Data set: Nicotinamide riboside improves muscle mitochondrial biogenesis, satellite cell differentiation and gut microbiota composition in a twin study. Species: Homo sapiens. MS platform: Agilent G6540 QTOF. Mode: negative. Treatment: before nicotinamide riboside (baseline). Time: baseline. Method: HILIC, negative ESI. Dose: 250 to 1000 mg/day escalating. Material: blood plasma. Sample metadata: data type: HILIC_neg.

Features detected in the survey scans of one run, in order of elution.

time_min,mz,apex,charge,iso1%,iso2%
4.94,331.003,1.1e3,-,-,-
4.95,416.998,1.0e3,-,-,-
4.95,386.987,1.0e3,-,-,-
4.96,256.988,1.6e3,-,-,-
4.96,392.982,1.1e3,-,-,-
4.97,250.994,1.2e3,-,-,-
4.97,364.993,1.0e3,-,-,-
4.98,654.998,1.0e3,-,-,-
4.99,466.994,1.3e3,-,-,-
4.99,456.993,1.2e3,-,-,-
4.99,562.997,1.1e3,-,-,-
4.99,280.983,1.0e3,-,-,-
5.00,550.998,1.3e3,-,-,-
5.00,321.000,1.3e3,-,-,-
5.00,528.996,1.1e3,-,-,-
5.00,302.988,1.0e3,-,-,-
5.01,370.994,1.5e3,-,-,-
5.01,567.001,1.3e3,-,-,-
5.01,540.994,1.3e3,-,-,-
5.01,474.994,1.3e3,-,-,-
5.01,669.001,1.2e3,-,-,-
5.01,496.997,1.2e3,-,-,-
5.01,494.990,1.2e3,-,-,-
5.01,468.997,1.1e3,-,-,-
5.01,240.992,1.1e3,-,-,-
5.01,716.997,1.1e3,-,-,-
5.02,342.987,1.6e3,-,-,-
5.02,470.994,1.5e3,-,-,-
5.02,230.988,1.4e3,-,-,-
5.02,434.997,1.4e3,-,-,-
5.02,448.994,1.3e3,-,-,-
5.02,519.000,1.3e3,-,-,-
5.02,482.995,1.3e3,-,-,-
5.02,324.993,1.2e3,-,-,-
5.02,412.993,1.2e3,-,-,-
5.02,506.993,1.2e3,-,-,-
5.02,769.000,1.2e3,-,-,-
5.02,500.993,1.1e3,-,-,-
5.02,330.984,1.1e3,-,-,-
5.02,444.990,1.1e3,-,-,-
5.02,694.990,1.1e3,-,-,-
5.02,568.999,1.0e3,-,-,-
5.02,570.997,1.0e3,-,-,-
5.02,617.002,1.0e3,-,-,-
5.02,366.998,1.0e3,-,-,-
5.03,308.997,1.5e3,-,-,-
5.03,154.975,1.4e3,-,-,-
5.03,444.985,1.4e3,-,-,-
5.03,502.997,1.3e3,-,-,-
5.03,291.000,1.2e3,-,-,-
5.03,352.990,1.1e3,-,-,-
5.03,304.990,1.1e3,-,-,-
5.03,686.997,1.1e3,-,-,-
5.03,683.002,1.1e3,-,-,-
5.03,406.989,1.1e3,-,-,-
5.03,555.003,1.1e3,-,-,-
5.03,516.998,1.1e3,-,-,-
5.03,410.995,1.1e3,-,-,-
5.03,274.994,1.0e3,-,-,-
5.03,498.997,1.0e3,-,-,-
5.03,672.993,1.0e3,-,-,-
5.04,394.983,1.7e3,-,-,-
5.04,341.001,1.6e3,-,-,-
5.04,376.990,1.6e3,-,-,-
5.04,314.990,1.5e3,-,-,-
5.04,615.001,1.4e3,-,-,-
5.04,404.996,1.3e3,-,-,-
5.04,334.993,1.3e3,-,-,-
5.04,382.996,1.3e3,-,-,-
5.04,462.990,1.2e3,-,-,-
5.04,586.999,1.1e3,-,-,-
5.04,573.001,1.1e3,-,-,-
5.04,474.997,1.1e3,-,-,-
5.04,416.994,1.0e3,-,-,-
5.04,286.990,1.0e3,-,-,-
5.05,386.992,1.2e3,-,-,-
5.05,666.999,1.1e3,-,-,-
5.06,306.995,1.3e3,-,-,-
5.06,579.000,1.1e3,-,-,-
5.06,288.995,1.0e3,-,-,-
5.07,530.994,1.1e3,-,-,-
5.07,552.991,1.1e3,-,-,-
5.07,635.001,1.0e3,-,-,-
5.08,548.998,1.2e3,-,-,-
5.09,314.994,1.3e3,-,-,-
5.10,538.992,1.2e3,-,-,-
5.11,704.989,1.1e3,-,-,-
5.12,458.988,1.2e3,-,-,-
5.12,606.993,1.0e3,-,-,-
5.12,630.997,1.0e3,-,-,-
5.13,268.986,1.5e3,-,-,-
5.13,590.997,1.1e3,-,-,-
5.13,526.988,1.0e3,-,-,-
5.14,549.002,1.2e3,-,-,-
5.14,528.988,1.1e3,-,-,-
5.15,578.995,1.0e3,-,-,-
5.15,412.984,1.0e3,-,-,-
5.16,291.005,1.3e3,-,-,-
5.16,450.990,1.3e3,-,-,-
5.16,600.995,1.2e3,-,-,-
5.16,510.995,1.2e3,-,-,-
5.16,362.993,1.2e3,-,-,-
5.16,434.991,1.1e3,-,-,-
5.16,625.000,1.0e3,-,-,-
5.17,454.997,1.5e3,-,-,-
5.17,488.992,1.3e3,-,-,-
5.17,554.998,1.2e3,-,-,-
5.17,398.995,1.2e3,-,-,-
5.17,558.988,1.1e3,-,-,-
5.17,316.993,1.1e3,-,-,-
5.17,242.990,1.1e3,-,-,-
5.17,656.993,1.1e3,-,-,-
5.18,258.997,1.3e3,-,-,-
5.18,546.996,1.3e3,-,-,-
5.18,680.999,1.1e3,-,-,-
5.18,410.987,1.0e3,-,-,-
5.19,486.995,1.5e3,-,-,-
5.19,520.996,1.3e3,-,-,-
5.19,298.993,1.2e3,-,-,-
5.19,713.003,1.1e3,-,-,-
5.19,442.992,1.0e3,-,-,-
5.19,672.991,1.0e3,-,-,-
5.20,472.995,1.3e3,-,-,-
5.20,434.998,1.2e3,-,-,-
5.20,564.999,1.2e3,-,-,-
5.20,620.997,1.1e3,-,-,-
5.20,638.997,1.0e3,-,-,-
5.21,180.988,1.5e3,-,-,-
5.21,468.990,1.5e3,-,-,-
5.21,312.991,1.3e3,-,-,-
5.22,444.981,1.6e3,-,-,-
5.22,452.998,1.4e3,-,-,-
5.22,416.995,1.3e3,-,-,-
5.22,492.995,1.3e3,-,-,-
5.22,286.994,1.2e3,-,-,-
5.22,414.995,1.1e3,-,-,-
5.22,829.003,1.0e3,-,-,-
5.23,500.996,1.6e3,-,-,-
5.23,510.999,1.3e3,-,-,-
5.23,354.990,1.3e3,-,-,-
5.23,526.996,1.3e3,-,-,-
5.23,304.992,1.2e3,-,-,-
5.23,430.988,1.2e3,-,-,-
5.23,392.990,1.1e3,-,-,-
5.23,428.994,1.1e3,-,-,-
5.23,320.995,1.0e3,-,-,-
5.24,240.991,1.6e3,-,-,-
5.24,356.995,1.6e3,-,-,-
5.24,556.995,1.4e3,-,-,-
5.24,388.995,1.4e3,-,-,-
5.24,651.002,1.3e3,-,-,-
5.24,424.990,1.3e3,-,-,-
5.24,566.999,1.2e3,-,-,-
5.24,478.998,1.2e3,-,-,-
5.24,517.000,1.2e3,-,-,-
5.24,637.003,1.1e3,-,-,-
5.24,360.993,1.1e3,-,-,-
5.24,653.000,1.0e3,-,-,-
5.25,274.993,1.7e3,-,-,-
5.25,292.986,1.3e3,-,-,-
5.25,432.997,1.2e3,-,-,-
5.25,212.993,1.2e3,-,-,-
5.25,675.000,1.2e3,-,-,-
5.25,626.997,1.1e3,-,-,-
5.25,190.993,1.1e3,-,-,-
5.25,622.995,1.1e3,-,-,-
5.25,538.997,1.1e3,-,-,-
5.25,690.997,1.0e3,-,-,-
5.25,811.002,1.0e3,-,-,-
5.26,284.996,1.5e3,-,-,-
5.26,292.992,1.3e3,-,-,-
5.26,602.997,1.2e3,-,-,-
5.26,562.995,1.2e3,-,-,-
5.26,446.991,1.2e3,-,-,-
5.26,536.995,1.2e3,-,-,-
5.26,580.991,1.2e3,-,-,-
5.26,787.001,1.2e3,-,-,-
5.26,462.999,1.1e3,-,-,-
5.26,242.988,1.1e3,-,-,-
5.26,671.000,1.1e3,-,-,-
5.26,362.987,1.1e3,-,-,-
5.26,719.002,1.1e3,-,-,-
5.26,682.998,1.1e3,-,-,-
5.26,346.994,1.1e3,-,-,-
5.26,687.002,1.1e3,-,-,-
5.26,661.000,1.0e3,-,-,-
5.27,340.999,1.6e3,-,-,-
5.27,450.995,1.4e3,-,-,-
5.27,295.054,1.3e3,-,-,-
5.27,333.000,1.3e3,-,-,-
5.27,426.992,1.3e3,-,-,-
5.27,404.993,1.2e3,-,-,-
5.27,412.994,1.2e3,-,-,-
5.27,348.993,1.1e3,-,-,-
5.29,522.997,1.4e3,-,-,-
5.29,537.002,1.3e3,-,-,-
5.29,521.002,1.3e3,-,-,-
5.29,470.992,1.1e3,-,-,-
5.29,529.001,1.1e3,-,-,-
5.29,667.003,1.1e3,-,-,-
5.29,105.019,1.1e3,-,-,-
5.30,262.993,1.7e3,-,-,-
5.30,584.997,1.5e3,-,-,-
5.30,306.995,1.4e3,-,-,-
5.30,176.998,1.4e3,-,-,-
5.30,550.998,1.3e3,-,-,-
5.30,658.996,1.3e3,-,-,-
5.30,406.994,1.3e3,-,-,-
5.30,181.060,1.3e3,-,-,-
5.30,444.986,1.2e3,-,-,-
5.30,542.997,1.2e3,-,-,-
5.30,570.997,1.2e3,-,-,-
5.30,534.995,1.2e3,-,-,-
5.30,288.999,1.2e3,-,-,-
5.30,608.996,1.2e3,-,-,-
5.30,777.002,1.1e3,-,-,-
5.30,688.997,1.1e3,-,-,-
5.31,594.988,1.3e3,-,-,-
5.31,648.997,1.2e3,-,-,-
5.31,118.993,1.2e3,-,-,-
5.31,266.989,1.2e3,-,-,-
5.31,552.997,1.2e3,-,-,-
5.31,502.993,1.2e3,-,-,-
5.31,654.995,1.1e3,-,-,-
5.31,558.994,1.0e3,-,-,-
5.32,352.996,1.3e3,-,-,-
5.32,700.999,1.2e3,-,-,-
5.32,694.975,1.2e3,-,-,-
5.32,342.991,1.2e3,-,-,-
5.32,644.989,1.1e3,-,-,-
5.32,714.999,1.0e3,-,-,-
5.32,383.000,1.0e3,-,-,-
5.33,280.987,1.6e3,-,-,-
5.33,336.992,1.5e3,-,-,-
5.33,504.998,1.4e3,-,-,-
5.33,318.988,1.4e3,-,-,-
5.33,466.995,1.3e3,-,-,-
5.33,343.045,1.2e3,-,-,-
5.33,506.996,1.0e3,-,-,-
5.34,422.998,1.6e3,-,-,-
5.34,444.981,1.5e3,-,-,-
5.34,468.995,1.4e3,-,-,-
5.34,286.992,1.4e3,-,-,-
5.34,544.985,1.3e3,-,-,-
5.34,380.992,1.3e3,-,-,-
5.34,414.999,1.2e3,-,-,-
5.34,476.991,1.2e3,-,-,-
5.34,610.996,1.1e3,-,-,-
5.35,318.992,1.5e3,-,-,-
5.35,420.997,1.4e3,-,-,-
5.35,370.995,1.3e3,-,-,-
5.35,594.974,1.2e3,-,-,-
5.35,519.002,1.2e3,-,-,-
5.35,452.995,1.2e3,-,-,-
5.35,524.994,1.1e3,-,-,-
5.35,378.992,1.0e3,-,-,-
5.35,272.996,1.0e3,-,-,-
5.35,638.995,1.0e3,-,-,-
5.36,533.000,1.6e3,-,-,-
5.36,386.993,1.5e3,-,-,-
5.36,515.001,1.3e3,-,-,-
5.36,548.998,1.3e3,-,-,-
5.36,512.997,1.2e3,-,-,-
5.36,669.002,1.2e3,-,-,-
5.36,102.957,1.2e3,-,-,-
5.36,697.001,1.2e3,-,-,-
5.36,662.998,1.1e3,-,-,-
5.36,366.998,1.1e3,-,-,-
5.36,316.991,1.0e3,-,-,-
5.36,236.995,1.0e3,-,-,-
5.36,765.002,1.0e3,-,-,-
5.37,107.035,1.7e3,-,-,-
5.37,490.994,1.7e3,-,-,-
5.37,434.996,1.4e3,-,-,-
5.37,398.996,1.3e3,-,-,-
5.37,291.000,1.3e3,-,-,-
5.37,446.997,1.2e3,-,-,-
5.37,568.997,1.2e3,-,-,-
5.37,583.003,1.2e3,-,-,-
5.37,380.987,1.2e3,-,-,-
5.37,192.990,1.1e3,-,-,-
5.37,647.001,1.1e3,-,-,-
5.38,374.989,1.6e3,-,-,-
5.38,563.001,1.5e3,-,-,-
5.38,484.996,1.4e3,-,-,-
5.38,508.992,1.3e3,-,-,-
5.38,131.035,1.3e3,-,-,-
5.38,498.995,1.2e3,-,-,-
5.38,550.991,1.2e3,-,-,-
5.38,574.995,1.2e3,-,-,-
5.38,801.002,1.0e3,-,-,-
5.38,596.998,1.0e3,-,-,-
5.39,390.996,1.5e3,-,-,-
5.39,438.995,1.4e3,-,-,-
5.39,497.002,1.4e3,-,-,-
5.39,466.998,1.3e3,-,-,-
5.39,555.001,1.3e3,-,-,-
5.39,572.994,1.3e3,-,-,-
5.39,631.001,1.2e3,-,-,-
5.39,462.992,1.1e3,-,-,-
5.39,679.004,1.1e3,-,-,-
5.39,711.001,1.0e3,-,-,-
5.40,149.046,1.5e3,-,-,-
5.40,418.993,1.5e3,-,-,-
5.40,482.995,1.5e3,-,-,-
5.40,304.991,1.3e3,-,-,-
5.40,372.999,1.3e3,-,-,-
5.40,634.998,1.3e3,-,-,-
5.41,483.001,1.3e3,-,-,-
5.41,474.992,1.1e3,-,-,-
5.41,190.994,1.1e3,-,-,-
5.41,576.999,1.0e3,-,-,-
5.41,721.001,1.0e3,-,-,-
5.42,456.994,1.4e3,-,-,-
5.42,242.051,1.3e3,-,-,-
5.42,619.000,1.3e3,-,-,-
5.42,547.000,1.2e3,-,-,-
5.42,480.993,1.2e3,-,-,-
5.42,708.991,1.1e3,-,-,-
5.42,436.991,1.1e3,-,-,-
5.43,356.992,1.6e3,-,-,-
5.43,458.992,1.6e3,-,-,-
5.43,254.991,1.3e3,-,-,-
5.43,518.995,1.3e3,-,-,-
5.43,494.985,1.3e3,-,-,-
5.43,664.998,1.2e3,-,-,-
5.43,470.995,1.2e3,-,-,-
5.43,384.989,1.2e3,-,-,-
5.43,502.997,1.1e3,-,-,-
5.43,430.996,1.1e3,-,-,-
5.43,620.990,1.1e3,-,-,-
5.43,535.000,1.1e3,-,-,-
5.43,657.001,1.1e3,-,-,-
5.43,320.999,1.0e3,-,-,-
5.44,368.109,1.4e3,-,-,-
5.44,591.001,1.3e3,-,-,-
5.44,586.994,1.2e3,-,-,-
5.44,616.997,1.2e3,-,-,-
5.44,588.996,1.1e3,-,-,-
5.44,168.990,1.1e3,-,-,-
5.44,566.999,1.1e3,-,-,-
5.44,378.997,1.1e3,-,-,-
5.44,570.999,1.1e3,-,-,-
5.44,288.998,1.0e3,-,-,-
5.45,582.996,1.3e3,-,-,-
5.45,594.992,1.2e3,-,-,-
5.45,554.995,1.2e3,-,-,-
5.45,560.999,1.1e3,-,-,-
5.45,492.997,1.1e3,-,-,-
5.45,681.000,1.0e3,-,-,-
5.46,180.973,1.6e3,-,-,-
5.46,228.992,1.2e3,-,-,-
5.46,701.006,1.1e3,-,-,-
5.46,537.001,1.1e3,-,-,-
5.46,382.998,1.0e3,-,-,-
5.47,384.937,1.1e3,-,-,-
5.47,322.995,1.1e3,-,-,-
5.47,444.982,1.1e3,-,-,-
5.48,452.999,1.3e3,-,-,-
5.48,606.996,1.2e3,-,-,-
5.49,532.991,1.4e3,-,-,-
5.49,420.995,1.2e3,-,-,-
5.50,565.000,1.5e3,-,-,-
5.50,280.982,1.1e3,-,-,-
5.51,338.995,1.6e3,-,-,-
5.51,249.020,1.4e3,-,-,-
5.51,314.992,1.2e3,-,-,-
5.52,632.998,1.2e3,-,-,-
5.52,402.993,1.2e3,-,-,-
5.52,599.002,1.2e3,-,-,-
5.52,366.991,1.0e3,-,-,-
5.52,669.000,1.0e3,-,-,-
5.54,476.989,1.0e3,-,-,-
5.54,334.988,1.0e3,-,-,-
5.55,332.999,1.1e3,-,-,-
5.55,368.987,1.0e3,-,-,-
5.58,356.989,1.5e3,-,-,-
5.59,230.989,1.3e3,-,-,-
5.60,403.000,1.2e3,-,-,-
5.60,324.993,1.1e3,-,-,-
5.63,356.995,1.1e3,-,-,-
5.65,186.103,1.4e3,-,-,-
5.66,628.991,1.2e3,-,-,-
5.66,478.995,1.1e3,-,-,-
5.67,454.994,1.1e3,-,-,-
5.67,643.002,1.0e3,-,-,-
5.68,436.990,1.2e3,-,-,-
5.68,322.996,1.1e3,-,-,-
5.70,631.000,1.2e3,-,-,-
5.70,588.993,1.2e3,-,-,-
5.70,715.001,1.0e3,-,-,-
5.71,394.990,1.2e3,-,-,-
5.71,568.993,1.2e3,-,-,-
5.71,438.992,1.1e3,-,-,-
5.71,721.001,1.0e3,-,-,-
5.71,360.994,1.0e3,-,-,-
5.72,524.995,1.3e3,-,-,-
5.72,428.994,1.0e3,-,-,-
5.73,252.990,1.2e3,-,-,-
5.73,456.991,1.2e3,-,-,-
